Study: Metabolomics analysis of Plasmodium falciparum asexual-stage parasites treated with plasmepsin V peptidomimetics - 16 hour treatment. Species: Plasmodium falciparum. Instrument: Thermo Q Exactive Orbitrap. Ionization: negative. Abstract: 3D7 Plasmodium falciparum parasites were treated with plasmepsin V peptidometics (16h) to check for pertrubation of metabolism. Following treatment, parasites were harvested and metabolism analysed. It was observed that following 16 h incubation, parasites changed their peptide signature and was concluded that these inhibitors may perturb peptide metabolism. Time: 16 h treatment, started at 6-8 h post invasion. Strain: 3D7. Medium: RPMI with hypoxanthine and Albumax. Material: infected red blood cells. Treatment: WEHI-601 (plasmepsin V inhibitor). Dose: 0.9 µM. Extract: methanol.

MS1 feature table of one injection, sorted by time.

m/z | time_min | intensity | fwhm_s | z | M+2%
694.809 | 7.03 | 9.2e4 | 20 | - | -
766.540 | 7.03 | 9.2e4 | 7 | - | -
686.781 | 7.03 | 6.2e4 | 13 | - | -
524.869 | 7.03 | 5.9e4 | 7 | - | -
749.541 | 7.03 | 5.5e4 | 18 | - | -
864.731 | 7.04 | 7.4e4 | 28 | - | -
136.041 | 7.04 | 5.5e4 | 5 | - | -
802.743 | 7.06 | 2.5e5 | 122 | - | -
897.711 | 7.06 | 2.1e5 | 118 | - | -
866.721 | 7.06 | 8.8e4 | 8 | - | -
1003.673 | 7.06 | 8.3e4 | 3 | - | -
282.940 | 7.06 | 6.1e4 | 9 | - | -
290.030 | 7.06 | 5.9e4 | 9 | - | -
401.370 | 7.08 | 2.9e5 | 80 | - | -
431.869 | 7.08 | 2.2e5 | 73 | - | -
580.315 | 7.08 | 1.0e5 | 19 | - | -
323.905 | 7.08 | 5.6e4 | 12 | - | -
917.724 | 7.08 | 5.6e4 | 5 | - | -
188.972 | 7.09 | 8.2e4 | 3 | - | -
122.984 | 7.09 | 5.9e4 | 14 | - | -
895.370 | 7.11 | 7.1e4 | 7 | - | -
122.958 | 7.11 | 6.9e4 | 24 | - | -
832.513 | 7.11 | 6.4e4 | 15 | - | -
294.869 | 7.11 | 6.1e4 | 11 | - | -
108.996 | 7.12 | 7.2e4 | 6 | - | -
134.047 | 7.12 | 5.7e4 | 5 | - | -
878.211 | 7.12 | 5.6e4 | 16 | - | -
966.015 | 7.12 | 5.6e4 | 11 | - | -
100.979 | 7.16 | 6.2e4 | 7 | - | -
1085.308 | 7.16 | 5.8e4 | 11 | - | -
630.834 | 7.16 | 5.8e4 | 6 | - | -
898.210 | 7.17 | 6.5e4 | 9 | - | -
495.841 | 7.19 | 1.3e5 | 9 | - | -
906.734 | 7.19 | 5.6e4 | 6 | - | -
738.114 | 7.21 | 6.7e4 | 10 | - | -
284.268 | 7.22 | 8.8e4 | 19 | - | -
256.237 | 7.22 | 8.5e4 | 26 | - | -
819.561 | 7.22 | 6.3e4 | 19 | - | -
199.007 | 7.24 | 1.1e5 | 18 | - | -
719.766 | 7.24 | 1.1e5 | 6 | - | -
188.912 | 7.24 | 8.2e4 | 6 | - | -
91.639 | 7.24 | 7.3e4 | 5 | - | -
1142.622 | 7.24 | 7.0e4 | 8 | - | -
228.895 | 7.24 | 6.9e4 | 6 | - | -
580.815 | 7.24 | 5.8e4 | 12 | - | -
671.468 | 7.24 | 5.6e4 | 8 | - | -
122.953 | 7.24 | 5.5e4 | 3 | - | -
652.822 | 7.26 | 8.3e4 | 4 | - | -
904.555 | 7.26 | 6.0e4 | 37 | - | -
959.670 | 7.27 | 6.1e4 | 13 | - | -
599.834 | 7.27 | 5.8e4 | 13 | - | -
736.799 | 7.29 | 8.2e4 | 7 | - | -
212.075 | 7.29 | 6.4e4 | 5 | - | -
504.859 | 7.31 | 6.0e4 | 7 | - | -
227.202 | 7.32 | 8.9e4 | 28 | - | -
834.529 | 7.32 | 8.3e4 | 12 | - | -
1116.643 | 7.32 | 6.1e4 | 11 | - | -
188.916 | 7.32 | 5.8e4 | 8 | - | -
738.509 | 7.34 | 1.1e5 | 5 | - | -
130.087 | 7.34 | 5.6e4 | 21 | - | -
580.316 | 7.35 | 7.6e4 | 14 | - | -
235.170 | 7.37 | 1.0e5 | 34 | - | -
169.098 | 7.37 | 9.1e4 | 15 | - | -
91.639 | 7.37 | 6.3e4 | 12 | - | -
643.798 | 7.39 | 9.1e4 | 6 | - | -
199.171 | 7.40 | 1.1e5 | 37 | - | -
326.188 | 7.40 | 8.2e4 | 21 | - | -
776.561 | 7.40 | 6.0e4 | 16 | - | -
136.999 | 7.42 | 2.8e5 | 118 | - | -
758.777 | 7.42 | 9.5e4 | 11 | - | -
228.970 | 7.42 | 6.9e4 | 24 | - | -
328.156 | 7.42 | 5.9e4 | 5 | - | -
381.204 | 7.44 | 2.0e5 | 39 | 1 | -
221.155 | 7.44 | 1.2e5 | 23 | - | -
236.105 | 7.44 | 1.1e5 | 29 | - | -
188.968 | 7.44 | 8.8e4 | 22 | - | -
220.147 | 7.44 | 8.2e4 | 31 | - | -
847.660 | 7.45 | 2.2e5 | 144 | - | -
157.123 | 7.45 | 1.9e5 | 105 | - | -
212.075 | 7.45 | 6.9e4 | 7 | - | -
325.185 | 7.47 | 3.5e5 | 31 | - | -
178.051 | 7.47 | 3.4e5 | 13 | - | -
162.903 | 7.47 | 2.9e5 | 12 | - | -
164.900 | 7.47 | 1.9e5 | 15 | - | -
207.139 | 7.47 | 1.3e5 | 32 | - | -
515.850 | 7.47 | 1.1e5 | 8 | - | -
871.658 | 7.47 | 7.1e4 | 17 | - | -
185.155 | 7.47 | 5.9e4 | 7 | - | -
243.197 | 7.47 | 5.9e4 | 7 | - | -
239.140 | 7.49 | 1.7e5 | 38 | - | -
339.200 | 7.49 | 1.6e5 | 25 | 1 | -
297.153 | 7.49 | 1.1e5 | 15 | - | -
134.061 | 7.49 | 8.9e4 | 8 | - | -
182.989 | 7.49 | 7.1e4 | 10 | - | -
150.998 | 7.49 | 6.3e4 | 26 | - | -
848.664 | 7.50 | 8.3e4 | 28 | - | -
228.894 | 7.50 | 6.2e4 | 4 | - | -
160.077 | 7.50 | 5.9e4 | 14 | - | -
239.129 | 7.50 | 5.8e4 | 12 | - | -
122.958 | 7.50 | 5.6e4 | 7 | - | -
213.186 | 7.52 | 8.1e4 | 21 | - | -
225.114 | 7.52 | 7.4e4 | 6 | - | -
386.182 | 7.53 | 7.3e4 | 10 | - | -
329.234 | 7.53 | 5.9e4 | 3 | - | -
876.692 | 7.55 | 2.4e5 | 138 | - | -
112.986 | 7.55 | 2.0e5 | 22 | - | -
764.572 | 7.55 | 1.7e5 | 16 | - | -
242.176 | 7.55 | 1.3e5 | 6 | - | -
652.789 | 7.55 | 1.3e5 | 8 | - | -
129.092 | 7.55 | 1.0e5 | 15 | - | -
580.323 | 7.55 | 7.9e4 | 4 | - | -
312.172 | 7.55 | 7.2e4 | 31 | - | -
281.140 | 7.55 | 6.7e4 | 4 | - | -
234.064 | 7.55 | 6.4e4 | 4 | - | -
211.134 | 7.55 | 6.1e4 | 12 | - | -
94.981 | 7.56 | 3.0e5 | 297 | - | -
582.341 | 7.56 | 1.7e5 | 6 | - | -
685.291 | 7.56 | 9.7e4 | 4 | - | -
149.061 | 7.56 | 9.0e4 | 3 | - | -
171.012 | 7.56 | 7.9e4 | 8 | - | -
116.935 | 7.58 | 3.3e5 | 33 | - | -
151.015 | 7.58 | 3.2e5 | 111 | - | -
227.092 | 7.58 | 2.8e5 | 6 | - | -
227.129 | 7.58 | 2.6e5 | 6 | - | -
277.145 | 7.58 | 1.7e5 | 33 | - | -
122.000 | 7.58 | 1.6e5 | 42 | - | -
623.241 | 7.58 | 1.6e5 | 7 | - | -
214.145 | 7.58 | 1.5e5 | 5 | - | -
185.082 | 7.60 | 3.4e5 | 6 | - | -
601.257 | 7.60 | 3.2e5 | 5 | - | -
254.103 | 7.60 | 3.0e5 | 4 | - | -
331.130 | 7.60 | 2.9e5 | 3 | - | -
663.258 | 7.60 | 2.9e5 | 5 | - | -
187.098 | 7.60 | 2.8e5 | 5 | - | -
725.259 | 7.60 | 2.7e5 | 5 | - | -
207.150 | 7.60 | 2.7e5 | 5 | - | -
112.833 | 7.60 | 2.7e5 | 5 | - | -
203.093 | 7.60 | 2.7e5 | 4 | - | -
173.082 | 7.60 | 1.7e5 | 5 | - | -
199.098 | 7.60 | 1.6e5 | 6 | - | -
187.134 | 7.60 | 1.3e5 | 7 | - | -
229.144 | 7.60 | 8.9e4 | 5 | - | -
129.056 | 7.61 | 3.6e5 | 4 | - | -
261.137 | 7.61 | 3.5e5 | 5 | - | -
159.103 | 7.61 | 3.4e5 | 5 | - | -
189.114 | 7.61 | 3.0e5 | 4 | - | -
452.366 | 7.61 | 1.9e5 | 5 | - | -
145.087 | 7.61 | 1.9e5 | 7 | - | -
522.284 | 7.61 | 1.7e5 | 5 | - | -
929.447 | 7.61 | 1.7e5 | 5 | - | -
213.077 | 7.61 | 1.6e5 | 4 | - | -
127.077 | 7.61 | 1.5e5 | 5 | - | -
260.129 | 7.61 | 1.2e5 | 5 | - | -
217.108 | 7.61 | 1.2e5 | 6 | - | -
306.077 | 7.63 | 3.6e5 | 4 | - | -
524.299 | 7.63 | 2.7e5 | 4 | - | -
186.114 | 7.63 | 2.7e5 | 3 | - | -
159.066 | 7.63 | 2.6e5 | 5 | - | -
87.045 | 7.63 | 1.4e5 | 4 | - | -
215.093 | 7.63 | 1.0e5 | 6 | - | -
173.045 | 7.63 | 9.4e4 | 6 | - | -
135.031 | 7.64 | 2.7e5 | 4 | - | -
309.992 | 7.64 | 2.3e5 | 4 | - | -
380.257 | 7.64 | 2.3e5 | 5 | - | -
415.957 | 7.64 | 1.6e5 | 6 | - | -
569.266 | 7.64 | 1.6e5 | 9 | - | -
631.176 | 7.64 | 1.6e5 | 3 | - | -
455.949 | 7.64 | 1.4e5 | 4 | - | -
355.430 | 7.66 | 1.8e5 | 5 | - | -
428.409 | 7.66 | 1.4e5 | 6 | - | -
381.049 | 7.66 | 1.4e5 | 3 | - | -
194.064 | 7.66 | 1.4e5 | 8 | - | -
288.156 | 7.67 | 7.3e4 | 7 | - | -
188.907 | 7.69 | 1.8e5 | 6 | - | -
228.889 | 7.69 | 1.4e5 | 6 | - | -
122.950 | 7.69 | 1.2e5 | 4 | - | -
820.574 | 7.69 | 8.3e4 | 10 | - | -
875.687 | 7.70 | 1.2e5 | 25 | 1 | -
141.982 | 7.70 | 9.2e4 | 5 | - | -
122.986 | 7.70 | 8.8e4 | 6 | - | -
122.976 | 7.70 | 8.1e4 | 9 | - | -
613.801 | 7.72 | 2.0e5 | 97 | - | -
389.136 | 7.72 | 1.7e5 | 8 | - | -
296.908 | 7.73 | 2.2e5 | 105 | - | -
336.899 | 7.75 | 2.7e5 | 116 | - | -
950.692 | 7.75 | 1.6e5 | 8 | - | -
102.990 | 7.75 | 1.2e5 | 31 | - | -
874.677 | 7.75 | 8.2e4 | 8 | - | -
212.075 | 7.75 | 5.6e4 | 40 | - | -
855.728 | 7.77 | 1.2e5 | 7 | - | -
469.140 | 7.77 | 1.1e5 | 11 | - | -
91.638 | 7.77 | 7.4e4 | 7 | - | -
158.991 | 7.77 | 7.3e4 | 8 | - | -
732.095 | 7.78 | 1.9e5 | 9 | - | -
866.721 | 7.78 | 8.7e4 | 20 | - | -
716.790 | 7.80 | 1.1e5 | 9 | - | -
348.388 | 7.81 | 3.4e5 | 70 | - | -
686.282 | 7.81 | 1.2e5 | 14 | - | -
294.938 | 7.81 | 7.9e4 | 13 | - | -
800.774 | 7.81 | 7.1e4 | 15 | - | -
190.944 | 7.83 | 3.3e5 | 116 | - | -
983.675 | 7.83 | 1.8e5 | 12 | - | -
931.694 | 7.83 | 1.2e5 | 15 | - | -
822.753 | 7.83 | 7.0e4 | 12 | - | -
420.877 | 7.84 | 8.9e4 | 7 | - | -
508.837 | 7.84 | 8.2e4 | 10 | - | -
228.901 | 7.84 | 7.6e4 | 9 | - | -
164.964 | 7.84 | 6.9e4 | 23 | - | -
747.791 | 7.84 | 6.3e4 | 18 | - | -
739.764 | 7.84 | 5.8e4 | 8 | - | -
908.709 | 7.86 | 3.1e5 | 124 | - | -
150.056 | 7.86 | 1.6e5 | 9 | - | -
190.049 | 7.86 | 9.7e4 | 4 | - | -
91.639 | 7.86 | 8.4e4 | 9 | - | -
630.834 | 7.86 | 6.8e4 | 16 | - | -
402.872 | 7.88 | 2.1e5 | 100 | - | -
122.958 | 7.88 | 1.2e5 | 41 | - | -
267.146 | 7.88 | 1.2e5 | 13 | - | -
230.041 | 7.88 | 9.0e4 | 6 | - | -
462.869 | 7.89 | 3.2e5 | 90 | - | -
233.060 | 7.89 | 1.4e5 | 14 | - | -
515.851 | 7.89 | 1.2e5 | 9 | - | -
802.742 | 7.91 | 2.9e5 | 111 | - | -
348.888 | 7.91 | 1.9e5 | 42 | - | -
431.869 | 7.91 | 1.9e5 | 24 | - | -
838.059 | 7.91 | 1.3e5 | 9 | - | -
652.791 | 7.91 | 1.2e5 | 9 | - | -
105.936 | 7.91 | 9.4e4 | 6 | - | -
339.200 | 7.91 | 8.7e4 | 20 | - | -
220.147 | 7.91 | 6.7e4 | 7 | - | -
308.125 | 7.92 | 2.3e5 | 18 | - | -
485.854 | 7.92 | 8.0e4 | 19 | - | -
381.204 | 7.92 | 7.2e4 | 12 | - | -
206.983 | 7.92 | 6.0e4 | 13 | - | -
169.098 | 7.94 | 1.5e5 | 25 | - | -
143.071 | 7.94 | 6.5e4 | 16 | - | -
277.144 | 7.94 | 5.5e4 | 11 | - | -
760.755 | 7.96 | 1.5e5 | 17 | - | -
666.282 | 7.96 | 9.2e4 | 11 | - | -
379.890 | 7.96 | 8.0e4 | 6 | - | -
825.228 | 7.96 | 7.2e4 | 32 | - | -
825.062 | 7.96 | 6.7e4 | 8 | - | -
119.050 | 7.96 | 6.5e4 | 12 | - | -
1085.310 | 7.96 | 6.2e4 | 12 | - | -
314.900 | 7.97 | 3.2e5 | 92 | - | -
754.085 | 7.97 | 2.0e5 | 9 | - | -
507.836 | 7.97 | 1.6e5 | 24 | - | -
188.906 | 7.97 | 1.1e5 | 10 | - | -
580.314 | 7.97 | 8.3e4 | 8 | - | -
614.802 | 7.97 | 8.1e4 | 18 | - | -
295.406 | 7.99 | 1.4e5 | 32 | - | -
186.972 | 7.99 | 1.4e5 | 127 | - | -
146.980 | 7.99 | 1.1e5 | 21 | - | -
294.869 | 7.99 | 8.7e4 | 6 | - | -
495.842 | 7.99 | 8.7e4 | 7 | - | -
792.246 | 7.99 | 8.7e4 | 9 | - | -
661.451 | 7.99 | 8.2e4 | 9 | - | -
845.232 | 7.99 | 7.9e4 | 6 | - | -
705.798 | 7.99 | 7.6e4 | 7 | - | -
791.743 | 8.00 | 3.5e5 | 114 | - | -
230.936 | 8.00 | 3.5e5 | 113 | - | -
228.970 | 8.00 | 1.3e5 | 16 | - | -
122.983 | 8.00 | 1.3e5 | 10 | - | -
886.731 | 8.00 | 1.3e5 | 9 | - | -
228.887 | 8.00 | 8.9e4 | 10 | - | -
972.683 | 8.00 | 6.5e4 | 15 | - | -
931.192 | 8.00 | 6.3e4 | 21 | - | -
537.833 | 8.02 | 1.4e5 | 7 | - | -
610.826 | 8.02 | 1.0e5 | 19 | - | -
122.951 | 8.02 | 1.0e5 | 18 | - | -
966.012 | 8.02 | 9.8e4 | 6 | - | -
822.754 | 8.02 | 8.0e4 | 7 | - | -
91.639 | 8.02 | 7.8e4 | 15 | - | -
255.089 | 8.02 | 7.1e4 | 12 | - | -
217.119 | 8.03 | 2.0e5 | 25 | - | -
739.262 | 8.03 | 1.1e5 | 13 | 2 | -
944.024 | 8.03 | 1.0e5 | 9 | - | -
719.265 | 8.03 | 9.8e4 | 9 | - | -
758.777 | 8.03 | 9.2e4 | 16 | - | -
547.828 | 8.03 | 6.8e4 | 15 | - | -
762.485 | 8.03 | 6.4e4 | 16 | - | -
199.170 | 8.05 | 1.1e5 | 7 | - | -
864.735 | 8.05 | 8.2e4 | 9 | - | -
163.964 | 8.05 | 7.8e4 | 18 | - | -
188.954 | 8.07 | 1.5e5 | 108 | - | -
707.771 | 8.07 | 1.3e5 | 9 | - | -
314.918 | 8.07 | 1.0e5 | 69 | - | -
782.360 | 8.08 | 1.3e5 | 15 | - | -
228.901 | 8.08 | 6.5e4 | 9 | - | -
250.940 | 8.10 | 3.0e5 | 117 | - | -
208.954 | 8.10 | 2.1e5 | 102 | - | -
983.675 | 8.10 | 2.0e5 | 98 | - | -
124.972 | 8.10 | 1.4e5 | 33 | - | -
716.790 | 8.10 | 1.3e5 | 7 | - | -
122.977 | 8.10 | 1.1e5 | 10 | - | -
613.302 | 8.10 | 9.9e4 | 9 | - | -
803.338 | 8.10 | 9.2e4 | 15 | 1 | -
1036.656 | 8.11 | 3.5e5 | 120 | - | -
168.962 | 8.11 | 1.1e5 | 8 | - | -
720.358 | 8.11 | 1.0e5 | 9 | - | -
833.745 | 8.11 | 9.3e4 | 16 | - | -
772.247 | 8.11 | 7.8e4 | 22 | - | -
298.190 | 8.11 | 6.1e4 | 19 | - | -
781.357 | 8.13 | 2.8e5 | 13 | - | -
325.904 | 8.13 | 6.3e4 | 33 | - | -
368.384 | 8.14 | 2.5e5 | 65 | 2 | -
453.850 | 8.14 | 2.3e5 | 115 | - | -
749.765 | 8.14 | 1.3e5 | 5 | - | -
294.938 | 8.14 | 8.3e4 | 10 | - | -
719.356 | 8.16 | 2.5e5 | 12 | - | -
919.701 | 8.16 | 8.1e4 | 8 | - | -
698.377 | 8.18 | 2.8e5 | 16 | 1 | -
303.909 | 8.18 | 1.1e5 | 11 | - | -
648.119 | 8.18 | 1.0e5 | 5 | - | -
887.321 | 8.18 | 7.3e4 | 9 | - | -
741.337 | 8.18 | 6.2e4 | 6 | - | -
783.359 | 8.18 | 6.1e4 | 8 | - | -
1056.656 | 8.21 | 7.3e4 | 9 | - | -
909.713 | 8.21 | 7.0e4 | 14 | - | -
206.930 | 8.21 | 6.0e4 | 12 | - | -
389.877 | 8.22 | 2.9e5 | 58 | - | -
813.737 | 8.22 | 1.1e5 | 9 | - | -
272.019 | 8.22 | 6.7e4 | 8 | - | -
381.204 | 8.22 | 5.9e4 | 25 | - | -
207.954 | 8.24 | 2.6e5 | 115 | - | -
100.974 | 8.24 | 9.5e4 | 29 | - | -
621.817 | 8.25 | 1.8e5 | 7 | - | -
186.056 | 8.25 | 1.3e5 | 10 | - | -
826.732 | 8.25 | 9.8e4 | 41 | - | -
792.244 | 8.25 | 7.3e4 | 15 | - | -
142.066 | 8.25 | 6.9e4 | 9 | - | -
1120.632 | 8.25 | 6.1e4 | 12 | - | -
207.139 | 8.25 | 6.0e4 | 10 | - | -
401.370 | 8.27 | 2.2e5 | 116 | - | -
188.968 | 8.27 | 2.0e5 | 9 | - | -
122.983 | 8.27 | 1.4e5 | 8 | - | -
895.369 | 8.27 | 1.4e5 | 15 | - | -
442.864 | 8.27 | 1.2e5 | 47 | - | -
100.997 | 8.27 | 1.1e5 | 7 | - | -
613.300 | 8.27 | 9.3e4 | 8 | - | -
294.960 | 8.27 | 7.2e4 | 9 | - | -
844.728 | 8.29 | 2.8e5 | 113 | - | -
643.799 | 8.29 | 1.1e5 | 12 | - | -
876.690 | 8.29 | 6.7e4 | 12 | - | -
825.730 | 8.30 | 2.0e5 | 120 | - | -
228.908 | 8.30 | 1.5e5 | 46 | - | -
122.000 | 8.30 | 7.2e4 | 5 | - | -
162.967 | 8.30 | 6.6e4 | 9 | - | -
972.685 | 8.30 | 6.4e4 | 23 | - | -
601.806 | 8.32 | 1.8e5 | 11 | - | -
878.213 | 8.32 | 6.8e4 | 5 | - | -
277.145 | 8.32 | 6.3e4 | 24 | - | -
313.918 | 8.33 | 1.8e5 | 107 | - | -
873.381 | 8.33 | 1.4e5 | 13 | - | -
694.808 | 8.33 | 1.0e5 | 20 | - | -
306.077 | 8.33 | 5.6e4 | 9 | - | -
420.877 | 8.35 | 1.0e5 | 6 | - | -
524.868 | 8.35 | 7.6e4 | 8 | - | -
590.815 | 8.37 | 2.4e5 | 122 | - | -
970.688 | 8.37 | 1.5e5 | 19 | - | -
1071.977 | 8.37 | 6.5e4 | 8 | - | -
178.051 | 8.38 | 2.6e5 | 14 | - | -
931.695 | 8.38 | 1.1e5 | 5 | - | -
122.977 | 8.38 | 1.1e5 | 11 | - | -
652.816 | 8.38 | 9.0e4 | 15 | - | -
1014.674 | 8.40 | 3.2e5 | 125 | - | -
526.832 | 8.40 | 2.4e5 | 46 | - | -
767.417 | 8.40 | 1.8e5 | 38 | - | -
747.790 | 8.40 | 9.9e4 | 8 | - | -
769.773 | 8.40 | 7.8e4 | 10 | - | -
548.827 | 8.40 | 5.7e4 | 17 | - | -
950.693 | 8.41 | 1.9e5 | 4 | - | -
789.406 | 8.41 | 1.5e5 | 11 | - | -
663.807 | 8.41 | 1.3e5 | 9 | - | -
822.756 | 8.41 | 9.1e4 | 16 | - | -
1089.636 | 8.41 | 6.4e4 | 7 | - | -
473.859 | 8.43 | 1.6e5 | 6 | - | -
122.985 | 8.43 | 1.2e5 | 5 | - | -
228.894 | 8.43 | 1.1e5 | 14 | - | -
772.248 | 8.43 | 1.0e5 | 8 | - | -
325.904 | 8.43 | 9.1e4 | 10 | - | -
142.982 | 8.43 | 7.9e4 | 8 | - | -
100.975 | 8.43 | 7.5e4 | 5 | - | -
100.998 | 8.43 | 7.2e4 | 5 | - | -
124.002 | 8.45 | 6.3e4 | 9 | - | -
272.018 | 8.45 | 6.2e4 | 5 | - | -
939.705 | 8.45 | 6.0e4 | 15 | - | -
1107.299 | 8.46 | 6.3e4 | 7 | - | -
568.833 | 8.48 | 1.9e5 | 71 | - | -
132.013 | 8.48 | 1.2e5 | 10 | - | -
838.062 | 8.48 | 1.2e5 | 8 | - | -
1142.620 | 8.48 | 8.2e4 | 14 | - | -
898.210 | 8.48 | 8.2e4 | 17 | - | -
164.964 | 8.48 | 7.9e4 | 9 | - | -
684.110 | 8.48 | 5.5e4 | 14 | - | -
87.009 | 8.49 | 7.2e4 | 6 | - | -
557.843 | 8.49 | 6.6e4 | 5 | - | -
184.951 | 8.49 | 5.7e4 | 12 | - | -
526.838 | 8.51 | 1.6e5 | 10 | - | -
736.798 | 8.51 | 9.0e4 | 23 | - | -
